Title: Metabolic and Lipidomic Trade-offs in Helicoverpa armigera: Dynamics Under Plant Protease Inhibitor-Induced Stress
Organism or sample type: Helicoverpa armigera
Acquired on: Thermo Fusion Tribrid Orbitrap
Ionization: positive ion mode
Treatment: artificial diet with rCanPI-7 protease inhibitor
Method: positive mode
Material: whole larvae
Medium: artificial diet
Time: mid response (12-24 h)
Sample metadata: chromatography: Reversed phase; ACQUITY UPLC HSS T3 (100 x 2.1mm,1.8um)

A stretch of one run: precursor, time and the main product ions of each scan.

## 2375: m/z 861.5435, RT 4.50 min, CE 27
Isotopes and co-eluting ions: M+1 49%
507.2682 -> 100

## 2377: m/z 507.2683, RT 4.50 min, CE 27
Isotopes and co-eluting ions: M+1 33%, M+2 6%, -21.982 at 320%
359.1807 -> 1
507.2686 -> 100

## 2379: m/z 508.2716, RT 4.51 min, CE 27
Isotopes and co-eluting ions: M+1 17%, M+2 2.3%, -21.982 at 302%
360.1842 -> 1
508.2722 -> 100

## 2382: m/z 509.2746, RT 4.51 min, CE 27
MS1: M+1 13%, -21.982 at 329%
509.1846 -> 1
509.2748 -> 100

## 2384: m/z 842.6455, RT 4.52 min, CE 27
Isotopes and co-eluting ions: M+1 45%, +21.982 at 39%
173.4998 -> 3
358.3654 -> 100

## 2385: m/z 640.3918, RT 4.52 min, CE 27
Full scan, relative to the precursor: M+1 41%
84.0804 -> 2
111.0911 -> 29
156.0757 -> 1
156.1122 -> 100
165.0900 -> 2

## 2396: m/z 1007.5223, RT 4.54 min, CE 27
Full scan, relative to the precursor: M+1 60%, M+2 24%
104.1062 -> 2
184.0718 -> 2
522.3510 -> 1
523.2422 -> 100

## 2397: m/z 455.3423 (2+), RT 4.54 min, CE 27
80.0541 -> 14
85.1007 -> 1
87.0437 -> 6
89.0593 -> 83
102.0670 -> 19
111.0721 -> 3
117.0904 -> 2
124.0799 -> 16
131.0696 -> 3
133.0852 -> 100
146.0929 -> 7
155.0982 -> 19
164.1032 -> 2
168.1057 -> 2
173.4964 -> 8
173.5060 -> 4
175.0953 -> 5
177.1111 -> 48
195.1212 -> 2
199.1239 -> 15
221.1369 -> 15
239.1478 -> 1
243.1502 -> 4
265.1630 -> 3
283.1733 -> 3
318.1942 -> 2
327.1995 -> 1
337.2724 -> 2
340.2060 -> 7
371.2264 -> 2
405.4907 -> 1
415.2501 -> 5
459.2773 -> 7
503.3020 -> 7
547.3307 -> 4
679.4116 -> 1

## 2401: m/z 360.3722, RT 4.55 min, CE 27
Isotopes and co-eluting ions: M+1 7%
88.0750 -> 1
106.0854 -> 1
107.0888 -> 1
342.3618 -> 3
360.3719 -> 100

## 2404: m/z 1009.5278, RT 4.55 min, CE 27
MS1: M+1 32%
108.9701 -> 4
125.8310 -> 4
136.8251 -> 4
220.1802 -> 4
352.1244 -> 4
417.0302 -> 5
523.2424 -> 57
524.2456 -> 65
525.2436 -> 100
690.0367 -> 4

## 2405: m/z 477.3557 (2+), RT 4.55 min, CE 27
80.0540 -> 12
81.4668 -> 2
83.9357 -> 2
87.0435 -> 5
89.0593 -> 77
102.0671 -> 19
114.5216 -> 3
124.0797 -> 10
131.0697 -> 4
133.0852 -> 100
142.0417 -> 2
146.0925 -> 3
155.0981 -> 15
164.1035 -> 4
168.1059 -> 3
173.4968 -> 11
173.5060 -> 5
175.0956 -> 3
177.1109 -> 50
181.8369 -> 2
199.1237 -> 16
221.1371 -> 20
243.1499 -> 6
265.1630 -> 4
362.2218 -> 4
407.2439 -> 3
415.2518 -> 3
415.6244 -> 3
459.2773 -> 5
503.3034 -> 6
547.3303 -> 7
573.0742 -> 3
591.3550 -> 3
625.3118 -> 3
870.9711 -> 3
919.3907 -> 3

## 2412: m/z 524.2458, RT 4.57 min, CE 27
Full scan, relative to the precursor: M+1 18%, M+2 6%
104.1064 -> 4
105.1098 -> 1
167.9791 -> 1
184.0721 -> 21
185.0755 -> 3
186.0763 -> 2
339.2869 -> 3
463.2166 -> 2
506.3477 -> 1
524.2451 -> 100

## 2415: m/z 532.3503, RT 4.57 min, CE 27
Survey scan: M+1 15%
81.0694 -> 1
85.0281 -> 2
85.0644 -> 4
86.0675 -> 1
91.0539 -> 2
93.0693 -> 2
99.0435 -> 1
109.0642 -> 2
111.0799 -> 6
112.0831 -> 3
123.0796 -> 1
125.0952 -> 2
127.0748 -> 4
128.0779 -> 2
129.0902 -> 2
133.1004 -> 100
134.1037 -> 65
135.1071 -> 14
147.0795 -> 3
148.0830 -> 2
149.0952 -> 19
150.0985 -> 14
151.1021 -> 2
153.0901 -> 10
154.0935 -> 6
155.0953 -> 1
171.1005 -> 25
172.1038 -> 16
173.1055 -> 5
189.1108 -> 18
190.1143 -> 14
191.1158 -> 6
338.2020 -> 2
339.2053 -> 2
375.1691 -> 2
487.2926 -> 3

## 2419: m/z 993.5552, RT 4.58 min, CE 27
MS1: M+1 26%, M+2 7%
129.9386 -> 1
138.1378 -> 2
158.8021 -> 1
175.8570 -> 1
339.2311 -> 2
406.4341 -> 1
406.4716 -> 2
420.1656 -> 1
437.2078 -> 1
485.2442 -> 1
507.2683 -> 62
508.2094 -> 2
508.2719 -> 100
509.2749 -> 63
594.4679 -> 1
773.9183 -> 1

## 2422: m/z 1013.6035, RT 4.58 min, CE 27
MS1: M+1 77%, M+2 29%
85.0165 -> 32
121.0804 -> 27
133.1002 -> 100
243.0446 -> 28
318.3389 -> 28
408.2913 -> 58
833.6514 -> 33

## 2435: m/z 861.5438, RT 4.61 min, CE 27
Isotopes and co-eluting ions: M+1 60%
173.5040 -> 1
377.2635 -> 1
507.2682 -> 100

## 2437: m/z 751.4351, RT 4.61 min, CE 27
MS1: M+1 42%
152.1411 -> 1
231.9098 -> 1
292.2955 -> 1
328.8314 -> 2
388.6765 -> 1
473.2507 -> 1
573.5867 -> 1
661.4030 -> 1
735.9846 -> 1
751.4346 -> 100

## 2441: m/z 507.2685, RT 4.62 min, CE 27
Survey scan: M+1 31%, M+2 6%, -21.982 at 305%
359.1808 -> 1
507.2687 -> 100

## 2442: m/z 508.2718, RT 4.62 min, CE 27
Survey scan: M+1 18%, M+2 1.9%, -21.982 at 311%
360.1838 -> 1
508.2720 -> 100

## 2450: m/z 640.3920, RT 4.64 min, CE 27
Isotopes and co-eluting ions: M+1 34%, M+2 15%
84.0805 -> 2
111.0911 -> 29
156.1122 -> 100
165.0900 -> 1

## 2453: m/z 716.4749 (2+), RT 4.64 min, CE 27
87.0436 -> 6
89.0593 -> 71
117.0901 -> 1
131.0696 -> 5
133.0852 -> 100
171.1369 -> 20
173.4973 -> 4
175.0954 -> 6
177.1111 -> 40
184.0721 -> 2
199.1681 -> 2
219.1212 -> 1
221.1368 -> 9
223.1535 -> 1
227.1991 -> 24
239.1469 -> 2
265.1627 -> 4
283.1738 -> 3
309.1890 -> 3
309.2744 -> 1
327.1989 -> 2
331.1728 -> 2
353.2147 -> 2
371.2260 -> 3
397.2415 -> 1
415.2512 -> 2
459.2773 -> 5
503.3031 -> 44

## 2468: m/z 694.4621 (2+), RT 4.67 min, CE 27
87.0435 -> 5
89.0592 -> 19
95.0485 -> 3
95.0854 -> 3
111.0434 -> 2
124.2713 -> 2
125.0297 -> 2
133.0851 -> 24
155.0692 -> 3
156.2875 -> 2
171.1369 -> 81
172.1405 -> 5
173.4978 -> 11
177.1111 -> 7
184.0714 -> 4
192.5085 -> 2
199.1681 -> 8
221.2335 -> 2
227.1991 -> 100
228.2020 -> 6
243.1205 -> 4
287.1469 -> 4
293.2092 -> 10
309.2764 -> 4
331.1737 -> 4
347.3954 -> 2
367.2441 -> 3
389.1655 -> 2
407.5662 -> 3
507.2688 -> 5
628.2542 -> 3
648.6436 -> 2
659.4441 -> 4
864.0616 -> 3
915.0133 -> 3
986.7857 -> 2

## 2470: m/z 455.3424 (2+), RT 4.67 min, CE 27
77.8622 -> 3
79.2197 -> 3
80.0541 -> 15
83.4808 -> 3
87.0435 -> 11
89.0593 -> 99
94.8069 -> 3
102.0672 -> 24
124.0802 -> 17
129.7162 -> 3
131.0692 -> 3
133.0852 -> 100
146.0927 -> 8
155.0979 -> 15
173.5012 -> 12
177.1111 -> 52
189.0603 -> 3
199.1236 -> 12
220.1603 -> 3
221.1365 -> 17
239.1470 -> 6
247.7570 -> 3
283.1730 -> 4
332.7682 -> 4
337.2711 -> 10
340.2068 -> 12
359.2347 -> 3
376.7771 -> 4
389.7913 -> 3
415.2500 -> 7
459.2778 -> 11
503.3047 -> 8
547.3293 -> 4
588.6141 -> 3

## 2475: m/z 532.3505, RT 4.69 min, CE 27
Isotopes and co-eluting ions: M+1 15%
85.0281 -> 2
85.0644 -> 5
86.0679 -> 2
91.0539 -> 3
95.0852 -> 1
97.0645 -> 1
109.0645 -> 3
111.0799 -> 6
112.0835 -> 3
123.0798 -> 2
125.0954 -> 1
127.0748 -> 3
128.0781 -> 1
129.0907 -> 2
133.1004 -> 100
134.1038 -> 65
135.1071 -> 12
147.0797 -> 4
148.0833 -> 2
149.0952 -> 19
150.0986 -> 14
151.1020 -> 2
153.0901 -> 9
154.0934 -> 6
171.1005 -> 20
172.1039 -> 14
173.1053 -> 5
189.1110 -> 19
190.1144 -> 13
191.1157 -> 5
338.2045 -> 2
339.2059 -> 1
375.1697 -> 10
431.2312 -> 7
473.2622 -> 2
487.2938 -> 5

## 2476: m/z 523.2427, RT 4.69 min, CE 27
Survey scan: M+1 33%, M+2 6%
86.0960 -> 1
104.1065 -> 10
105.1098 -> 2
168.9993 -> 1
184.0722 -> 31
185.0757 -> 8
455.2825 -> 1
505.3453 -> 3
523.2422 -> 100

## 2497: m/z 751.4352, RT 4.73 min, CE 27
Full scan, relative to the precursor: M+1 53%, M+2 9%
155.9817 -> 1
181.0174 -> 1
196.1747 -> 1
251.2838 -> 1
328.8317 -> 2
375.9273 -> 1
414.2400 -> 1
453.0302 -> 1
547.3478 -> 1
611.6978 -> 1
751.4344 -> 100

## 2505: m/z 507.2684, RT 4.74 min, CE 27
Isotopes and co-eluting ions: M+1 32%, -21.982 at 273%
359.1808 -> 2
507.2686 -> 100

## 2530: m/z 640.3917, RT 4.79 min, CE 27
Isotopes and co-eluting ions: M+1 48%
84.0803 -> 2
95.0850 -> 1
109.1007 -> 1
111.0912 -> 29
112.0747 -> 1
121.1005 -> 1
133.1009 -> 1
151.1103 -> 2
156.1122 -> 100
165.0900 -> 1
277.2153 -> 3
293.2092 -> 3
407.1516 -> 1
541.8491 -> 1
548.4459 -> 1
566.1922 -> 1

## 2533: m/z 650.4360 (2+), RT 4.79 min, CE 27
80.3022 -> 3
87.0436 -> 7
89.0593 -> 18
95.0486 -> 4
109.1007 -> 4
111.0436 -> 4
127.1109 -> 4
133.0851 -> 24
155.0697 -> 4
166.0853 -> 4
171.1369 -> 85
173.4979 -> 17
173.5069 -> 5
177.1109 -> 8
184.0721 -> 10
195.1222 -> 3
199.0954 -> 4
199.1681 -> 11
227.1991 -> 100
228.2021 -> 4
239.1455 -> 3
243.1210 -> 6
265.1745 -> 3
283.2614 -> 12
287.1468 -> 4
309.2766 -> 6
331.1727 -> 5
509.3775 -> 3
525.4858 -> 3
582.3121 -> 3
685.1475 -> 3
705.3316 -> 2
769.2995 -> 2
775.0754 -> 3
847.3739 -> 2
1051.4486 -> 3

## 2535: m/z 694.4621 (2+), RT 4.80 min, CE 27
78.6724 -> 4
89.0594 -> 23
111.7267 -> 4
133.0850 -> 25
133.1004 -> 7
135.7865 -> 4
143.1062 -> 4
143.5500 -> 4
144.3518 -> 4
146.9237 -> 5
148.8235 -> 6
148.8312 -> 6
148.8405 -> 13
148.8506 -> 7
148.8590 -> 7
163.0744 -> 6
171.1369 -> 92
173.5019 -> 15
177.1109 -> 10
180.4213 -> 4
227.1992 -> 100
243.1218 -> 6
287.1457 -> 5
293.2091 -> 25
305.5299 -> 5
307.2613 -> 16
317.3181 -> 5
321.9567 -> 4
331.1727 -> 6
516.5018 -> 5
659.4456 -> 6
694.4520 -> 9
746.9929 -> 5
789.5325 -> 5
829.0201 -> 4
1031.9612 -> 4

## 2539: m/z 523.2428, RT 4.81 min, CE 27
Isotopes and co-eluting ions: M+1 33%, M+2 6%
86.0960 -> 1
104.1065 -> 8
105.1098 -> 1
184.0722 -> 29
185.0756 -> 7
202.1731 -> 1
505.3446 -> 2
523.2423 -> 100

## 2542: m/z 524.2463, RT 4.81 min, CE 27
86.0961 -> 2
184.0723 -> 100
506.3575 -> 2

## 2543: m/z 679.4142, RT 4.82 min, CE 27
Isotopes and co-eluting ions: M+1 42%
679.2770 -> 1
679.3046 -> 1
679.4138 -> 100
679.5226 -> 1
679.5507 -> 1

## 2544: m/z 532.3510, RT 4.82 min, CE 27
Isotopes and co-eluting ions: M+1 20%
85.0280 -> 2
85.0642 -> 4
86.0676 -> 2
91.0536 -> 2
104.1064 -> 2
111.0797 -> 5
112.0832 -> 3
127.0747 -> 3
133.1004 -> 100
134.1037 -> 58
135.1069 -> 9
147.0793 -> 3
148.0825 -> 2
149.0952 -> 20
150.0984 -> 16
151.1017 -> 3
153.0900 -> 5
154.0933 -> 4
166.8113 -> 2
169.0844 -> 2
171.1004 -> 18
172.1039 -> 14
173.1051 -> 5
189.1108 -> 14
190.1142 -> 12
191.1165 -> 3
225.0049 -> 2
320.1922 -> 2
338.2035 -> 2
375.1695 -> 25
407.2065 -> 2
407.3208 -> 2
431.2313 -> 18
473.2633 -> 3
487.2928 -> 9
522.6462 -> 2

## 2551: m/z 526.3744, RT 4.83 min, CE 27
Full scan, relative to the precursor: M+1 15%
86.0961 -> 3
89.0593 -> 10
133.0852 -> 15
148.8471 -> 1
177.1111 -> 4
184.0721 -> 100
185.0756 -> 42
186.0764 -> 29
239.1474 -> 1
327.1992 -> 6
354.2520 -> 2
508.3633 -> 3
526.3765 -> 1

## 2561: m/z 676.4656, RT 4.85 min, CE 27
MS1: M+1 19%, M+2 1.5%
83.0487 -> 3
149.0587 -> 4
150.0620 -> 2
163.1110 -> 2
184.0721 -> 5
219.1725 -> 3
220.1759 -> 2
262.0798 -> 2
267.1208 -> 78
268.1242 -> 77
269.1263 -> 33
323.1830 -> 63
324.1864 -> 100
325.1888 -> 51
379.2426 -> 2
380.2492 -> 6
381.2519 -> 4
415.1724 -> 21
416.1755 -> 55
417.1783 -> 58
433.1822 -> 9
434.1863 -> 31
435.1886 -> 30
471.2353 -> 9
472.2379 -> 36
473.2408 -> 52
490.2471 -> 9
491.2506 -> 11
527.2005 -> 4
527.2970 -> 6
528.3006 -> 34
529.3030 -> 73
547.3116 -> 3
584.3618 -> 2
585.3651 -> 8
641.4296 -> 4

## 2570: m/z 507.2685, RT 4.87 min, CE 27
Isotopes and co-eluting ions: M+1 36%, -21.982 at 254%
359.1806 -> 1
507.2684 -> 100

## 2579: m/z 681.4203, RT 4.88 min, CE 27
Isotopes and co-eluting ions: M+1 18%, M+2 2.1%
495.2629 -> 1
496.2657 -> 2
551.3246 -> 1
552.3289 -> 4
608.3915 -> 4
664.4513 -> 1
681.4202 -> 100

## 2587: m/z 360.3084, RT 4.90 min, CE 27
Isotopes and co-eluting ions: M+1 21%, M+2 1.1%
76.9769 -> 58
125.1370 -> 55
342.3625 -> 100

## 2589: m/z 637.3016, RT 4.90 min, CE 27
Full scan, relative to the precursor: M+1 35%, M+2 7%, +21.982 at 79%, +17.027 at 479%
147.1158 -> 1
239.0453 -> 2
337.0212 -> 8
393.0835 -> 11
469.1142 -> 7
525.1765 -> 51
581.2388 -> 100
637.3011 -> 14
